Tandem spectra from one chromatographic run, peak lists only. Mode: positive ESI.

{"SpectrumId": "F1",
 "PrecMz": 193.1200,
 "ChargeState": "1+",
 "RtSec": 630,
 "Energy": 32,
 "m_z": [72.9375, 84.9598, 116.9622, 132.9577, 133.0173, 146.9680, 160.9527, 161.0122, 179.0228, 193.1209],
 "relInt": [22.2, 97.1, 36.5, 39.2, 28.5, 21.9, 25.0, 100.0, 27.0, 92.7]}

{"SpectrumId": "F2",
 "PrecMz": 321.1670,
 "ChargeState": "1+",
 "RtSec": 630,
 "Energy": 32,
 "m_z": [57.7964, 100.8210, 104.1064, 189.0473, 321.1685],
 "relInt": [1.6, 1.4, 1.9, 1.7, 100.0]}

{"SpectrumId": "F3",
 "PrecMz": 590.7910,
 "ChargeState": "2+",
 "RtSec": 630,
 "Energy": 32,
 "m_z": [84.0441, 86.0965, 102.0548, 110.0701, 120.0812, 132.1022, 201.1236, 229.1174, 245.0764, 245.1854],
 "relInt": [9.9, 100.0, 13.1, 8.6, 36.5, 58.7, 82.1, 30.2, 10.0, 12.8]}

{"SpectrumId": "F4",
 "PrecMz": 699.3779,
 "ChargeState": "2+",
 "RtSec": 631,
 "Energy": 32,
 "m_z": [133.0862, 174.8271, 174.9561, 699.3792, 1375.7568, 1376.7565],
 "relInt": [2.0, 1.0, 0.6, 100.0, 13.2, 6.4]}

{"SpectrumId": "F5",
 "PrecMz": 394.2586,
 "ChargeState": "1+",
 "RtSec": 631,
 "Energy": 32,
 "m_z": [120.0820, 230.1568, 248.1637, 262.1823, 276.1621, 294.1701, 330.2434, 348.2560, 376.2435, 394.2560],
 "relInt": [1.9, 5.8, 12.2, 2.7, 3.4, 23.9, 4.4, 4.6, 6.3, 100.0]}

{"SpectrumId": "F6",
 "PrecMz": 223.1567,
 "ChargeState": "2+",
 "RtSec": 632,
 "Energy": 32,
 "m_z": [207.0322, 225.0431, 227.0220],
 "relInt": [7.8, 100.0, 11.2]}

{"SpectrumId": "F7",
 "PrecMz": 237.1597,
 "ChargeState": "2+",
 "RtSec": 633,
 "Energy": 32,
 "m_z": [73.0470, 81.0699, 107.0518, 114.1027, 195.1167, 207.0686, 222.9747, 223.0638, 228.1550, 244.2053],
 "relInt": [12.7, 20.2, 8.5, 12.5, 8.3, 22.6, 8.2, 100.0, 30.5, 17.5]}

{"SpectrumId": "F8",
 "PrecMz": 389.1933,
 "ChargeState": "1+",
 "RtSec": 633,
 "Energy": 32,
 "m_z": [56.9652, 263.0973, 273.0813, 291.0900, 313.1098, 331.1223, 353.1454, 371.1531],
 "relInt": [4.8, 4.3, 4.2, 4.4, 9.3, 11.2, 6.5, 100.0]}

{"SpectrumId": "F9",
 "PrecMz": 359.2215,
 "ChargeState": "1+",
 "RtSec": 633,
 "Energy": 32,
 "m_z": [81.0701, 93.0698, 105.0701, 117.0698, 131.0859, 135.0807, 145.1014, 323.2007, 341.2124, 359.2263],
 "relInt": [22.0, 26.4, 19.8, 19.3, 23.7, 32.6, 22.4, 56.4, 80.4, 100.0]}

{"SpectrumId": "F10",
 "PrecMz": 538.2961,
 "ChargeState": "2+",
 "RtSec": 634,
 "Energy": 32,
 "m_z": [225.9260, 538.2962, 1053.6078, 1054.6039],
 "relInt": [2.1, 100.0, 8.7, 3.6]}

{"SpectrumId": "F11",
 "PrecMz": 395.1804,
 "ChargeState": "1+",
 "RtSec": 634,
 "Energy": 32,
 "m_z": [248.1627, 294.1627, 295.1657, 302.7617, 363.1422, 375.1715, 377.1614],
 "relInt": [20.2, 19.7, 58.4, 19.6, 25.8, 32.5, 100.0]}

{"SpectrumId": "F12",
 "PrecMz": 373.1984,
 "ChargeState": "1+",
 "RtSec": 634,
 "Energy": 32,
 "m_z": [355.1873, 373.1985],
 "relInt": [3.3, 100.0]}

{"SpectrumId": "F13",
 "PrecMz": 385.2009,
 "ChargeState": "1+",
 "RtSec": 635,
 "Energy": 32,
 "m_z": [69.0700, 253.1228, 265.1220, 269.1173, 283.1330, 321.1849, 349.1802, 353.1727, 367.1908, 385.2052],
 "relInt": [35.5, 30.6, 24.4, 23.4, 99.0, 24.1, 53.2, 39.2, 100.0, 97.2]}

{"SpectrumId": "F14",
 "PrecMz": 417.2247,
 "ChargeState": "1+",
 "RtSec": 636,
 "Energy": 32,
 "m_z": [399.2131, 417.2248],
 "relInt": [4.5, 100.0]}

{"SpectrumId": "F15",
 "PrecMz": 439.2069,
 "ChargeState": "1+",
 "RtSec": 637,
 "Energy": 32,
 "m_z": [389.1295, 393.1827, 403.1874, 407.1514, 421.1951, 439.2037],
 "relInt": [20.5, 6.1, 18.6, 5.0, 100.0, 57.1]}

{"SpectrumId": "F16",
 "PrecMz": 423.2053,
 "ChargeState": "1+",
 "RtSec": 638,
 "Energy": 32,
 "m_z": [355.1573, 373.1684, 391.1792, 405.1945, 409.1896],
 "relInt": [7.3, 40.5, 100.0, 4.5, 12.3]}

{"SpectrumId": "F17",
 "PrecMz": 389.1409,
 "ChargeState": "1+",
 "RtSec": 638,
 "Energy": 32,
 "m_z": [145.0643, 204.9922, 220.9848, 229.0305, 353.1286, 357.1923, 371.1392, 375.2021, 387.1236, 389.1407],
 "relInt": [2.7, 2.6, 2.8, 3.3, 2.5, 4.3, 36.9, 9.3, 2.2, 100.0]}

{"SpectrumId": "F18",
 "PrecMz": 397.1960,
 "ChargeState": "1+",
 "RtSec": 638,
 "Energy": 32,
 "m_z": [281.1127, 285.1071, 303.1295, 321.1351, 361.1750, 365.1646, 377.1870, 379.1891, 397.1968],
 "relInt": [2.0, 0.8, 0.5, 0.5, 0.8, 0.7, 0.6, 6.5, 100.0]}

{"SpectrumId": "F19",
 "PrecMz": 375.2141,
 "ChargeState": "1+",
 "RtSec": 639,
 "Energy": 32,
 "m_z": [357.2036, 375.2139],
 "relInt": [2.0, 100.0]}

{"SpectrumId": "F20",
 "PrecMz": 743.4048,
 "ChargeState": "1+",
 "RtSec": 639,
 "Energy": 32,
 "m_z": [331.1202, 355.1576, 373.1686, 391.1791, 409.1902, 743.4050],
 "relInt": [5.0, 10.7, 52.6, 100.0, 10.9, 36.8]}

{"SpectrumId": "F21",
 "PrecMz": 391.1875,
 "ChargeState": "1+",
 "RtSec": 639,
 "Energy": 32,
 "m_z": [331.1212, 349.1339, 355.1581, 373.1687, 389.1258, 391.1832],
 "relInt": [4.6, 2.2, 8.2, 48.7, 3.7, 100.0]}

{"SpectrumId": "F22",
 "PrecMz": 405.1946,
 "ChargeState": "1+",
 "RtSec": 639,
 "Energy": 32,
 "m_z": [355.1585, 373.1697, 387.1230, 391.1791],
 "relInt": [8.9, 52.1, 4.9, 100.0]}

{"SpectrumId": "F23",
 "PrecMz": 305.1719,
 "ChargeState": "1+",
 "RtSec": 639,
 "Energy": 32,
 "m_z": [67.9351, 201.8666, 202.8742, 203.8797, 211.0271, 218.8686, 219.8740, 220.8845, 287.1345, 290.9622],
 "relInt": [17.5, 17.5, 51.5, 20.9, 25.2, 100.0, 27.8, 84.6, 15.6, 18.6]}

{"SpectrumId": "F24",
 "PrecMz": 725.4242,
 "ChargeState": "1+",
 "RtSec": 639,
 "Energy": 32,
 "m_z": [355.1847, 373.1983, 375.2139, 397.1988],
 "relInt": [4.9, 70.5, 100.0, 10.0]}

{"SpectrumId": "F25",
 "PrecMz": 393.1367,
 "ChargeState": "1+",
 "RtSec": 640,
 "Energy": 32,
 "m_z": [172.9908, 189.0220, 191.0015, 213.0199, 279.0726, 293.1577, 307.1005, 357.1740, 375.1783, 391.1154],
 "relInt": [14.5, 17.3, 21.7, 24.9, 16.9, 14.2, 14.5, 21.8, 100.0, 43.4]}

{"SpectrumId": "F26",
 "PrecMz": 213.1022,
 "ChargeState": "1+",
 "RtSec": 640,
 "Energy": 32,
 "m_z": [94.0653, 213.1009],
 "relInt": [100.0, 71.8]}

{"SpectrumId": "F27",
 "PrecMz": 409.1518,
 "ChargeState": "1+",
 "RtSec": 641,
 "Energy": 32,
 "m_z": [187.0274, 189.0060, 211.0273, 293.0706, 363.1549, 373.1730, 377.1719, 389.1275, 391.1776, 395.1788],
 "relInt": [9.4, 14.9, 10.8, 12.0, 10.0, 37.8, 14.2, 24.9, 100.0, 12.7]}

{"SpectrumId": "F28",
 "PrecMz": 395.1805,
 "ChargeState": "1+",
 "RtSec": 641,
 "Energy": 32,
 "m_z": [77.9691, 295.1746, 301.1146, 313.1768, 327.1245, 345.1365, 355.1928, 363.1511, 377.1570, 381.1594],
 "relInt": [9.8, 24.5, 26.9, 12.8, 9.5, 11.2, 18.3, 20.6, 100.0, 32.7]}

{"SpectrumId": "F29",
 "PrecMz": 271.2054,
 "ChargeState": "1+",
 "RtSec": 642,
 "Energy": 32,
 "m_z": [81.0703, 95.0856, 105.0704, 117.0703, 131.0859, 145.1017, 159.1171, 201.1270, 253.1959, 271.2093],
 "relInt": [5.9, 5.1, 5.1, 6.4, 6.8, 7.5, 11.5, 10.8, 5.0, 100.0]}

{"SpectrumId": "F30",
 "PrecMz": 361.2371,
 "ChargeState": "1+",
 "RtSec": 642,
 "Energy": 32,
 "m_z": [81.0700, 113.0598, 131.0860, 145.1015, 169.1020, 183.1168, 307.2036, 325.2157, 343.2267, 361.2415],
 "relInt": [26.0, 40.2, 27.8, 22.5, 21.4, 21.4, 27.8, 74.8, 100.0, 83.5]}

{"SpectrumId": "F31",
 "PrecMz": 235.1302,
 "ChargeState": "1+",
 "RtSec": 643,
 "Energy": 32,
 "m_z": [72.0787, 84.9598, 107.0500, 189.0456, 199.1109, 217.1210, 220.9102, 235.1286],
 "relInt": [5.8, 13.1, 11.9, 12.5, 7.4, 7.8, 10.2, 100.0]}

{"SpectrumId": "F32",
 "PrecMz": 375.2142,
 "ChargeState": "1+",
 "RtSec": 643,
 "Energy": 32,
 "m_z": [357.2010, 375.2141],
 "relInt": [2.8, 100.0]}

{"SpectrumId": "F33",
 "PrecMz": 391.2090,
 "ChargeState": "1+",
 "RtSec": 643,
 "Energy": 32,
 "m_z": [149.0235, 249.0800, 267.0902, 275.0946, 293.1062, 311.1201, 329.1398, 355.1584, 373.1692],
 "relInt": [9.4, 15.3, 25.5, 16.3, 33.6, 5.5, 6.6, 21.6, 100.0]}

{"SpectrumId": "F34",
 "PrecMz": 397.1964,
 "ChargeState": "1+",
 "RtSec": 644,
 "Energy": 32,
 "m_z": [281.1142, 303.1252, 321.1388, 347.1519, 365.1653, 377.1745, 379.1932, 383.1761, 395.1844, 397.1962],
 "relInt": [4.3, 4.2, 1.7, 1.5, 4.0, 2.4, 5.8, 2.1, 1.5, 100.0]}

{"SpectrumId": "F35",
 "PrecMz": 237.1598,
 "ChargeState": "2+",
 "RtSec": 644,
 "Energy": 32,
 "m_z": [73.0468, 81.0704, 107.0510, 168.1384, 181.1009, 195.1182, 207.0686, 222.9745, 223.0635, 228.1541],
 "relInt": [12.4, 11.8, 9.7, 14.3, 8.7, 10.2, 23.6, 9.8, 100.0, 17.3]}

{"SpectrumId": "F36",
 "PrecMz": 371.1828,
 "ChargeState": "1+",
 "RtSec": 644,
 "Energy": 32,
 "m_z": [56.9651, 165.0233, 167.0378, 183.0345, 185.0493, 203.0617, 327.1300, 353.1676, 371.1802],
 "relInt": [1.1, 0.7, 0.5, 0.9, 1.0, 0.5, 0.9, 6.9, 100.0]}

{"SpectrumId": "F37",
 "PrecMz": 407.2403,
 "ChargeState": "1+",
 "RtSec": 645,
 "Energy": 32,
 "m_z": [273.0548, 291.0696, 309.0782, 337.1352, 371.1416, 375.2092, 389.1412, 389.2314, 407.2411],
 "relInt": [0.6, 0.5, 1.5, 0.5, 0.9, 0.7, 2.3, 3.3, 100.0]}

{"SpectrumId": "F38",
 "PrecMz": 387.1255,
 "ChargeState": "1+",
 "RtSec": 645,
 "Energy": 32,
 "m_z": [55.9346, 72.9372, 202.9805, 204.9943, 259.0414, 299.0900, 317.1002, 355.1867, 369.1182, 373.1801],
 "relInt": [9.6, 14.3, 12.1, 11.4, 9.9, 9.7, 16.6, 100.0, 53.1, 14.6]}

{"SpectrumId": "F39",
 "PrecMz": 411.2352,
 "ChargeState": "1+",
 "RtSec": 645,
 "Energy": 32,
 "m_z": [105.0701, 223.0043, 271.0917, 285.1063, 295.0643, 361.1737, 379.1895, 393.1415, 397.2003, 411.2394],
 "relInt": [2.8, 2.6, 2.9, 2.9, 5.0, 5.0, 20.1, 4.2, 6.2, 100.0]}

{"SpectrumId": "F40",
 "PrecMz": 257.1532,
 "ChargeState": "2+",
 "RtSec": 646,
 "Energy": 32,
 "m_z": [85.0285, 117.0688, 131.0845, 143.0856, 155.0845, 159.0788, 168.6097, 197.1311, 239.1393, 242.9297],
 "relInt": [38.6, 26.5, 45.7, 55.4, 24.9, 70.2, 26.4, 28.9, 46.4, 100.0]}

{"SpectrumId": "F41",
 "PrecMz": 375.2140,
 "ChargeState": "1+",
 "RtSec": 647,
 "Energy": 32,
 "m_z": [357.2043, 375.2142],
 "relInt": [1.8, 100.0]}

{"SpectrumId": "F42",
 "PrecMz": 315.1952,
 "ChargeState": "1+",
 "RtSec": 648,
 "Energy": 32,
 "m_z": [143.0847, 145.1010, 159.0800, 199.1121, 213.1261, 231.1380, 257.1539, 279.1743, 297.1847, 315.1931],
 "relInt": [9.0, 8.3, 13.2, 10.1, 8.7, 9.0, 13.9, 10.9, 42.9, 100.0]}

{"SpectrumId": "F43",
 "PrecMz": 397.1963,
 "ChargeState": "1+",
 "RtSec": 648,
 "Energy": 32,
 "m_z": [357.2045, 379.1869, 397.1965],
 "relInt": [1.9, 11.6, 100.0]}

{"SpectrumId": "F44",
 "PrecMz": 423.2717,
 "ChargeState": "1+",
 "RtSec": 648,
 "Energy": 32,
 "m_z": [69.0700, 255.1381, 267.0900, 351.1949, 355.1594, 369.2064, 373.1689, 387.2181, 391.1796, 405.2590],
 "relInt": [7.5, 8.3, 9.2, 15.4, 8.8, 60.6, 27.9, 16.7, 100.0, 14.7]}

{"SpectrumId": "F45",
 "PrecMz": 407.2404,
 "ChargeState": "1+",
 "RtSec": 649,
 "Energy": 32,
 "m_z": [199.0212, 265.0533, 283.0628, 337.0952, 353.1212, 371.1303, 389.1405, 390.1395, 407.2428],
 "relInt": [6.3, 10.6, 24.7, 4.0, 4.0, 52.3, 100.0, 4.3, 16.3]}

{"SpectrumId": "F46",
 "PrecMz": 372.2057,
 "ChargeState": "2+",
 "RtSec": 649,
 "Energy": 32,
 "m_z": [275.1652, 281.1885, 299.2021, 300.2022, 317.2149, 336.1822, 354.1814, 355.1594, 374.1719, 391.1806],
 "relInt": [18.5, 14.2, 89.1, 10.3, 23.0, 20.9, 12.3, 36.8, 33.1, 100.0]}

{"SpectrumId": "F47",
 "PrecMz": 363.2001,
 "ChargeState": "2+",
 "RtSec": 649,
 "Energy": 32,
 "m_z": [201.1268, 275.1654, 299.2009, 300.2024, 317.2127, 336.1854, 355.1585, 373.1683, 374.1711, 391.1797],
 "relInt": [5.3, 6.8, 37.9, 6.6, 9.9, 6.7, 11.9, 100.0, 13.5, 32.3]}

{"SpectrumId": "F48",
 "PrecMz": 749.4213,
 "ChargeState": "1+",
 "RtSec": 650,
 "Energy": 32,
 "m_z": [379.1866, 397.1966],
 "relInt": [8.8, 100.0]}

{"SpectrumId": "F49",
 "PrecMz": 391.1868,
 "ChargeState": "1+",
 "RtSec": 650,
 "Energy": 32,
 "m_z": [153.0216, 209.0477, 249.0799, 267.0910, 329.1432, 355.1578, 373.1686],
 "relInt": [4.1, 5.1, 42.7, 31.1, 11.6, 29.0, 100.0]}

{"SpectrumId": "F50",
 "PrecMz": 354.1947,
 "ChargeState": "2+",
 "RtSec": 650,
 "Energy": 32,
 "m_z": [81.0698, 145.1017, 275.1651, 299.2007, 300.2026, 317.2113, 318.2122, 373.1682, 374.1746, 391.1789],
 "relInt": [4.5, 4.8, 4.6, 28.8, 16.5, 9.0, 10.5, 100.0, 13.2, 24.2]}

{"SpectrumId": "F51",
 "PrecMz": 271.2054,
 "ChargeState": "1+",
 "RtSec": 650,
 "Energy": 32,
 "m_z": [81.0701, 117.0704, 131.0856, 145.1015, 155.0859, 159.1170, 169.1015, 173.1332, 183.1167, 201.1278],
 "relInt": [45.3, 62.5, 76.6, 68.6, 48.0, 100.0, 42.7, 44.4, 49.6, 92.8]}

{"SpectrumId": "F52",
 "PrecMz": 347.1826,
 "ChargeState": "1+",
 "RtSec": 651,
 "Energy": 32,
 "m_z": [329.1729, 347.1826],
 "relInt": [1.7, 100.0]}

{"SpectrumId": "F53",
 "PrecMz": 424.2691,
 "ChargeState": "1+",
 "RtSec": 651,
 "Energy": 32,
 "m_z": [120.0815, 210.1431, 278.1761, 293.1030, 294.1061, 324.1849, 374.1804, 391.1787, 392.1822, 410.1894],
 "relInt": [11.0, 9.2, 27.3, 16.0, 15.4, 67.3, 21.9, 12.1, 100.0, 17.8]}

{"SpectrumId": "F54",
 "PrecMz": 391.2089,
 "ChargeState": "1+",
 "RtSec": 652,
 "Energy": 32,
 "m_z": [149.0236, 167.0347, 249.0793, 267.0904, 275.0970, 293.1050, 329.1468, 333.1372, 355.1579, 373.1701],
 "relInt": [57.0, 6.4, 18.7, 34.7, 5.7, 21.0, 9.9, 5.7, 18.8, 100.0]}

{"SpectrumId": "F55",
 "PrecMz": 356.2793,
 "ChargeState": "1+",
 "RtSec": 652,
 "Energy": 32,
 "m_z": [58.0654, 81.0703, 84.0810, 86.0965, 95.0855, 123.1169, 140.1439, 356.2821],
 "relInt": [44.3, 8.7, 3.9, 3.3, 1.8, 18.8, 10.5, 100.0]}

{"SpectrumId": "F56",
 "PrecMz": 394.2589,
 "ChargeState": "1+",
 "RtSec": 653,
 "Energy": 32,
 "m_z": [148.0770, 174.1288, 180.1026, 216.1394, 246.1863, 262.1849, 330.2426, 348.2530, 376.2476, 394.2550],
 "relInt": [2.1, 2.0, 2.9, 1.9, 2.2, 3.0, 16.3, 7.8, 12.6, 100.0]}

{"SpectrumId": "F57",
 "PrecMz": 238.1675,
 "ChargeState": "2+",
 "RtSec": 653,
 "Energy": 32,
 "m_z": [194.1234, 197.9289, 208.0701, 215.1628, 223.9414, 224.0645, 225.0437, 229.1627, 229.6630, 238.1662],
 "relInt": [14.0, 15.8, 16.7, 24.4, 18.6, 95.4, 20.5, 100.0, 23.3, 51.2]}

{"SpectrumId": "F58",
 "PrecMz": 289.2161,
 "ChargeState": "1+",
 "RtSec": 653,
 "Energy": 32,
 "m_z": [81.0700, 93.0701, 119.0860, 131.0856, 145.1021, 159.1166, 173.0968, 243.1740, 271.1705, 289.2144],
 "relInt": [22.6, 16.7, 17.0, 19.9, 22.9, 16.9, 17.9, 21.0, 23.0, 100.0]}

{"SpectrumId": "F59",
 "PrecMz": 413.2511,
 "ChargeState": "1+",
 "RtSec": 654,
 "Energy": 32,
 "m_z": [70.9068, 122.1573, 171.0088, 172.1183, 189.0167, 301.1430, 395.1899],
 "relInt": [14.0, 20.1, 19.8, 17.9, 34.7, 100.0, 26.9]}

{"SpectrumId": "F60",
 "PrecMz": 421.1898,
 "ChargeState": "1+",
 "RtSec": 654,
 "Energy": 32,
 "m_z": [239.0547, 265.0768, 321.1895, 353.1431, 371.1510, 389.1564, 403.1747],
 "relInt": [7.1, 8.8, 6.3, 16.5, 66.6, 56.0, 100.0]}

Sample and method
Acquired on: Thermo Q Exactive HF-X Orbitrap
This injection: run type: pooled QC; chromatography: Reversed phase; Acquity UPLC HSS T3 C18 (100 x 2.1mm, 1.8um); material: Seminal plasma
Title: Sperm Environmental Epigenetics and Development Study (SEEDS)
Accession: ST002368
